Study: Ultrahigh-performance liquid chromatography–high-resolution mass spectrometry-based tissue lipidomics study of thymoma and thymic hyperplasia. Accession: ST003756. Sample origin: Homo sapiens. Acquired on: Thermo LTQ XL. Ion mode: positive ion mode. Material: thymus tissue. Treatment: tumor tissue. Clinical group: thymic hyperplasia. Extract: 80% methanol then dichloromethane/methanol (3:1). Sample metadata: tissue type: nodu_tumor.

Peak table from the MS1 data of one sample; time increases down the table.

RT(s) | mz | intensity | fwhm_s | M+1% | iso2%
492 | 104.070 | 1.8e4 | 98 | - | -
492 | 660.637 | 1.6e4 | 62 | - | -
492 | 783.570 | 1.5e4 | 15 | - | -
492 | 141.113 | 1.2e4 | 43 | - | -
492 | 743.574 | 1.2e4 | 14 | 16 | -
492 | 718.571 | 8.7e3 | 29 | - | -
492 | 100.075 | 4.4e3 | 23 | - | -
493 | 610.158 | 4.3e3 | 5 | - | -
494 | 324.216 | 2.7e4 | 58 | - | -
494 | 143.154 | 1.0e4 | 79 | - | -
494 | 600.517 | 5.0e3 | 19 | 44 | -
494 | 833.597 | 4.3e3 | 25 | - | -
494 | 118.122 | 3.7e3 | 7 | - | -
494 | 156.149 | 3.6e3 | 37 | - | -
495 | 436.341 | 6.9e4 | 60 | - | -
495 | 115.122 | 5.5e4 | 40 | - | -
495 | 104.106 | 1.9e4 | 84 | - | -
495 | 661.640 | 6.4e3 | 57 | 30 | -
495 | 141.138 | 6.3e3 | 62 | - | -
495 | 810.521 | 4.7e3 | 11 | - | -
495 | 388.392 | 3.8e3 | 30 | - | -
495 | 464.371 | 3.7e3 | 32 | - | -
495 | 246.242 | 3.4e3 | 15 | - | -
495 | 834.217 | 3.3e3 | 13 | 60 | 43
496 | 250.955 | 4.5e4 | 86 | - | -
496 | 184.180 | 9.2e3 | 89 | - | -
496 | 719.575 | 5.1e3 | 25 | - | -
497 | 125.107 | 2.0e4 | 88 | - | -
497 | 522.594 | 1.0e4 | 39 | - | -
497 | 150.112 | 6.1e3 | 40 | - | -
498 | 594.580 | 2.5e4 | 10 | 36 | 6
498 | 358.367 | 2.2e4 | 91 | - | -
498 | 516.423 | 8.9e3 | 90 | - | -
498 | 522.522 | 6.6e3 | 11 | 36 | -
498 | 792.550 | 6.1e3 | 13 | 53 | -
498 | 875.529 | 3.6e3 | 15 | 56 | -
499 | 724.525 | 3.1e4 | 14 | 35 | 10
499 | 159.149 | 3.3e3 | 49 | - | -
502 | 837.600 | 3.4e3 | 10 | - | -
503 | 113.107 | 6.8e4 | 9 | - | -
